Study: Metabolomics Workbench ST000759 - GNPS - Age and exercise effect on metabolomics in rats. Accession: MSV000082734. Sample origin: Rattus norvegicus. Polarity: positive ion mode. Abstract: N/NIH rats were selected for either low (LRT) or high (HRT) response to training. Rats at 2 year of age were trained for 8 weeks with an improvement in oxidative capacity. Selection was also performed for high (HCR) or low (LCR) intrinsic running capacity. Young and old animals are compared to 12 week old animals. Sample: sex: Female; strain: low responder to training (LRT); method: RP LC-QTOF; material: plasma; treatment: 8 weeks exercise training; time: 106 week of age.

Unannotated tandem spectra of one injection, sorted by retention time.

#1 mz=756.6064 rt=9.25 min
Minor (<10%): 397.289 | Major (>10%): 756.606 / 696.583 / 337.241

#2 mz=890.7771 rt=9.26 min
Minor (<10%): 837.732 / 593.506 | Major (>10%): 890.773 / 855.743 / 573.484 / 577.517 / 599.502 / 575.502 / 601.516 / 591.493

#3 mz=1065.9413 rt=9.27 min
Minor (<10%): 658.647 / 360.352 / 809.581 / 261.146 | Major (>10%): 640.626 / 391.283 / 1065.945 / 675.658 / 149.023 / 279.158

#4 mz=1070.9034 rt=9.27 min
Major (>10%): 1070.891 / 680.617 / 413.266

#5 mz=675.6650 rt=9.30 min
Major (>10%): 640.626 / 360.352 / 675.664

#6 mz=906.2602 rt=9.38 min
Minor (<10%): 341.017 / 281.050 / 221.084 / 503.107 / 889.234 / 295.104 / 207.032 | Major (>10%): 906.257 / 429.088 / 355.069

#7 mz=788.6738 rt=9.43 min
Minor (<10%): 547.471 / 771.649 / 573.485 / 575.502 / 543.442 | Major (>10%): 788.670 / 184.072 / 601.517 / 491.408 / 489.392

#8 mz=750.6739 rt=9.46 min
Minor (<10%): 715.598 / 549.484 | Major (>10%): 750.670 / 88.113

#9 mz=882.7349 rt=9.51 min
Minor (<10%): 865.678 / 88.113 / 577.526 / 184.074 / 59.065 / 847.719 / 823.612 / 599.502 / 575.505 | Major (>10%): 882.722

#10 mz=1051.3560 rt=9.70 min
Minor (<10%): 991.589 / 970.494 / 102.130 / 848.661 / 89.124 | Major (>10%): 1051.360 / 88.114 / 948.720 / 848.711

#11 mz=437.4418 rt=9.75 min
Minor (<10%): 377.197 / 150.030 / 294.180 | Major (>10%): 88.113 / 437.447 / 392.291 / 149.023 / 256.959 / 350.346

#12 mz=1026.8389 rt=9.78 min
Minor (<10%): 446.373 / 430.380 / 102.129 / 88.114 | Major (>10%): 1026.835 / 429.371 / 445.367

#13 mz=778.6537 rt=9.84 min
Minor (<10%): 725.621 / 761.629 / 461.293 / 760.649 / 725.595 / 551.505 | Major (>10%): 743.618 / 778.658 / 473.330 / 221.047

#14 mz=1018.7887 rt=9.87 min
Minor (<10%): 1001.746 / 697.528 / 1000.739 / 873.675 / 671.506 / 958.662 / 900.693 / 697.504 | Major (>10%): 1018.784 / 673.519

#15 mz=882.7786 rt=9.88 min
Minor (<10%): 537.479 / 583.465 / 561.484 / 535.476 | Major (>10%): 585.486 / 865.720 / 587.500 / 597.487 / 599.503 / 536.471

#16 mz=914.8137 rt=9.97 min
Minor (<10%): 897.744 / 601.511 / 577.512 / 615.495 | Major (>10%): 914.807 / 603.532 / 88.113

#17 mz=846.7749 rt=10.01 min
Major (>10%): 575.502 / 549.487 / 573.484 / 547.470 / 829.718 / 601.515 / 551.496 / 550.489 / 572.475 / 577.515

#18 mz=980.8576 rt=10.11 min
Minor (<10%): 963.724 / 100.114 / 601.518 / 88.114 | Major (>10%): 980.855 / 102.129

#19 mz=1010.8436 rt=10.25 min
Minor (<10%): 102.128 / 927.738 | Major (>10%): 1010.831 / 928.739 / 429.371 / 445.366

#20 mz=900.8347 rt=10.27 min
Major (>10%): 883.764 / 601.513 / 603.526 / 602.521 / 600.505 / 627.525 / 605.539 / 577.510 / 599.499 / 626.520

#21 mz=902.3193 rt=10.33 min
Major (>10%): 602.519 / 902.320 / 604.534 / 597.859 / 601.514 / 603.528 / 579.523 / 613.890 / 884.767 / 580.528

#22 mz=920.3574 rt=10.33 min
Minor (<10%): 88.113 | Major (>10%): 920.354 / 615.895 / 614.892 / 613.888

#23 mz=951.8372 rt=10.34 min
Major (>10%): 934.786 / 652.534 / 602.518 / 604.534 / 654.548 / 651.529 / 601.515 / 603.530 / 653.546 / 605.537

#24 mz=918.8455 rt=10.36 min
Minor (<10%): 612.883 | Major (>10%): 918.842 / 613.890 / 88.114 / 614.893

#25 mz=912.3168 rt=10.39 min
Minor (<10%): 612.882 / 613.888 / 606.842 | Major (>10%): 912.309 / 608.857 / 609.862 / 607.850 / 610.869 / 611.875

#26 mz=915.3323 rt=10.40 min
Minor (<10%): 609.864 / 614.892 | Major (>10%): 915.327 / 611.876 / 610.869 / 612.882 / 613.889

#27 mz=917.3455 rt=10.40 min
Major (>10%): 612.881 / 917.339 / 613.888 / 611.877 / 614.893

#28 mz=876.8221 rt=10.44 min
Minor (<10%): 605.539 | Major (>10%): 577.512 / 603.527 / 602.521 / 579.523 / 576.505 / 578.521 / 575.499 / 859.762 / 601.516

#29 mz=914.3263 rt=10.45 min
Minor (<10%): 613.887 / 608.859 / 905.754 | Major (>10%): 914.324 / 610.871 / 609.865 / 611.878 / 612.883

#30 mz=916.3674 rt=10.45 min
Minor (<10%): 614.895 | Major (>10%): 611.878 / 612.885 / 613.891 / 610.872

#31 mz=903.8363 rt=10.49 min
Minor (<10%): 630.549 / 601.511 / 579.523 / 578.520 | Major (>10%): 604.536 / 603.532 / 886.785 / 602.518 / 606.548 / 605.542

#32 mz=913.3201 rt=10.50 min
Minor (<10%): 592.534 / 895.770 | Major (>10%): 913.319 / 591.531 / 609.865 / 610.868 / 608.857 / 611.875 / 625.513 / 593.548

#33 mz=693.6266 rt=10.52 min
Minor (<10%): 676.598 | Major (>10%): 371.358 / 370.354 / 693.625 / 372.361 / 369.350

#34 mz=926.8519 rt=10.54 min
Major (>10%): 909.786 / 627.532 / 605.548 / 577.517 / 653.548 / 603.533 / 625.517 / 339.289 / 579.531 / 315.267

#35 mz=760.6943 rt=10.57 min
Minor (<10%): 758.138 | Major (>10%): 760.695 / 88.113 / 184.072 / 88.077

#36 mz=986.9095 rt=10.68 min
Minor (<10%): 88.113 / 100.113 | Major (>10%): 986.903 / 102.128

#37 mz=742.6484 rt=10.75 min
Minor (<10%): 725.626 | Major (>10%): 397.379 / 742.645

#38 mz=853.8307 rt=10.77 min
Major (>10%): 580.536 / 552.505 / 579.532 / 551.502

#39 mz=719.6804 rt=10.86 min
Minor (<10%): 369.353 | Major (>10%): 398.386 / 397.382 / 370.353

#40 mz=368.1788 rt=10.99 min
Major (>10%): 88.111 / 351.240 / 281.107 / 239.133 / 102.129 / 281.179 / 308.194 / 351.211 / 326.126 / 259.232

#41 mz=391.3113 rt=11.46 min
Minor (<10%): 279.159 | Major (>10%): 149.023 / 167.034

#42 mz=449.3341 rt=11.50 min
Minor (<10%): 102.127 / 88.113 | Major (>10%): 449.340 / 59.063

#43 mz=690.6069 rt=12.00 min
Major (>10%): 369.350 / 690.615

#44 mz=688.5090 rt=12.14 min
Minor (<10%): 133.086 / 671.488 / 653.463 / 177.112 / 415.233 / 483.371 / 89.060 | Major (>10%): 688.518 / 503.304 / 369.351

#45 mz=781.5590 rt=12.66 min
Minor (<10%): 746.625 / 722.476 / 598.485 / 721.470 / 184.070 / 743.456 / 696.578 / 764.622 / 475.327 | Major (>10%): 781.551

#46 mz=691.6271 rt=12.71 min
Minor (<10%): 413.264 | Major (>10%): 370.354 / 369.350 / 691.620

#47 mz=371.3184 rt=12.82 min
Major (>10%): 371.316 / 88.113 / 129.054 / 59.063 / 284.174 / 102.129 / 267.002 / 111.044 / 354.373 / 268.264

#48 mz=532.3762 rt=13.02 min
Major (>10%): 515.411 / 532.383 / 329.214 / 143.016

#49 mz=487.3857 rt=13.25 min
Minor (<10%): 367.114 | Major (>10%): 88.113 / 97.075 / 102.129 / 427.224 / 427.327 / 89.115 / 427.304 / 339.044 / 329.235

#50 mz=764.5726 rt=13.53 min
Minor (<10%): 617.188 / 413.257 / 184.072 / 663.480 / 88.114 / 616.185 | Major (>10%): 764.570 / 579.531 / 102.128

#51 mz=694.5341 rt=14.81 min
Major (>10%): 579.534 / 694.536

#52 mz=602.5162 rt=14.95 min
Minor (<10%): 525.217 / 415.253 / 385.321 / 133.085 | Major (>10%): 88.113 / 212.118 / 417.261 / 416.254

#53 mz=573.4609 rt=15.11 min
Minor (<10%): 415.275 / 513.230 / 538.496 / 453.179 / 556.410 / 513.171 / 412.347 / 356.280 | Major (>10%): 573.463 / 59.063

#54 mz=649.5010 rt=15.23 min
Major (>10%): 562.399 / 88.113

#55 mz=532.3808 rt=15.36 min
Minor (<10%): 515.355 | Major (>10%): 515.412 / 532.383 / 329.215 / 143.016

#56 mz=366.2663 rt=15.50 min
Minor (<10%): 201.046 | Major (>10%): 279.092 / 88.113 / 366.261

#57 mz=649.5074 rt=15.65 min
Major (>10%): 562.400 / 649.504 / 88.113

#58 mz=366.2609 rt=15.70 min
Major (>10%): 279.093 / 88.113 / 366.263 / 201.046

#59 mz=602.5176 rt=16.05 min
Minor (<10%): 415.252 / 585.409 | Major (>10%): 88.113 / 212.117 / 417.261 / 416.258

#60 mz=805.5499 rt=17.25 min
Major (>10%): 805.547 / 414.269 / 415.270 / 413.265

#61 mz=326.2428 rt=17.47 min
Minor (<10%): 239.149 / 89.116 / 102.128 / 107.966 | Major (>10%): 88.113 / 326.245 / 309.226 / 265.955

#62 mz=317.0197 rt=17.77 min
Minor (<10%): 128.953 / 298.893 / 196.952 / 257.001 / 214.953 / 154.933 / 300.185 / 196.978 | Major (>10%): 256.963 / 98.976

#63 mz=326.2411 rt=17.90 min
Minor (<10%): 309.191 / 268.165 / 59.053 / 89.117 / 84.083 | Major (>10%): 88.113 / 326.242 / 309.222 / 239.151 / 266.151

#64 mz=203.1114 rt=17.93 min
Minor (<10%): 111.004 | Major (>10%): 82.999 / 143.055 / 101.009 / 203.112 / 143.018

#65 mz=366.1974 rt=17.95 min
Minor (<10%): 223.106 / 306.156 | Major (>10%): 279.092 / 366.199 / 88.113 / 201.046

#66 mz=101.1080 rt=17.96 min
Minor (<10%): 55.056 / 82.998 / 60.048 / 55.061 / 55.070 | Major (>10%): 101.112 / 59.062 / 84.092 / 56.061

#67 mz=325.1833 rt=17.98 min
Minor (<10%): 224.104 / 160.960 | Major (>10%): 88.113 / 238.150 / 283.164 / 204.964 / 237.062 / 196.143 / 127.085 / 202.988

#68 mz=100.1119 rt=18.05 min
Minor (<10%): 53.041 | Major (>10%): 55.058 / 100.114 / 83.088

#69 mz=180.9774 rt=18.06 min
Minor (<10%): 152.063 / 61.073 / 103.111 / 61.067 | Major (>10%): 180.978 / 98.976 / 121.126 / 163.087 / 54.990

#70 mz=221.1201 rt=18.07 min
Major (>10%): 161.035 / 143.051 / 101.007 / 100.978 / 98.975 / 82.999 / 161.094 / 143.021 / 160.995 / 203.112

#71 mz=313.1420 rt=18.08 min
Minor (<10%): 65.047 / 295.196 | Major (>10%): 149.022 / 91.056 / 313.143 / 205.087 / 234.894 / 252.993

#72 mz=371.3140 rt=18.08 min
Minor (<10%): 111.038 / 147.062 | Major (>10%): 371.311 / 59.062 / 129.053 / 88.114 / 310.884

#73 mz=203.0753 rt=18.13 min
Major (>10%): 82.999 / 143.055 / 101.009 / 143.019 / 203.073

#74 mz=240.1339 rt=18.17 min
Minor (<10%): 198.089 / 180.976 / 198.126 / 153.100 / 164.076 / 223.119 / 195.123 | Major (>10%): 240.135 / 127.086 / 85.041

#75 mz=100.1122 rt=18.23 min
Major (>10%): 55.057 / 100.114 / 83.087

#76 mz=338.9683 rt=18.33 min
Minor (<10%): 180.978 / 279.073 / 174.940 | Major (>10%): 338.967 / 256.964 / 158.996 / 98.976 / 219.051 / 219.016 / 159.033

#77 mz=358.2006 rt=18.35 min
Minor (<10%): 88.113 | Major (>10%): 341.093 / 256.964 / 358.201

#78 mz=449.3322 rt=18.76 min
Major (>10%): 449.335 / 59.062 / 405.024 / 238.950 / 328.995 / 344.974 / 389.010 / 241.058 / 282.937 / 388.939
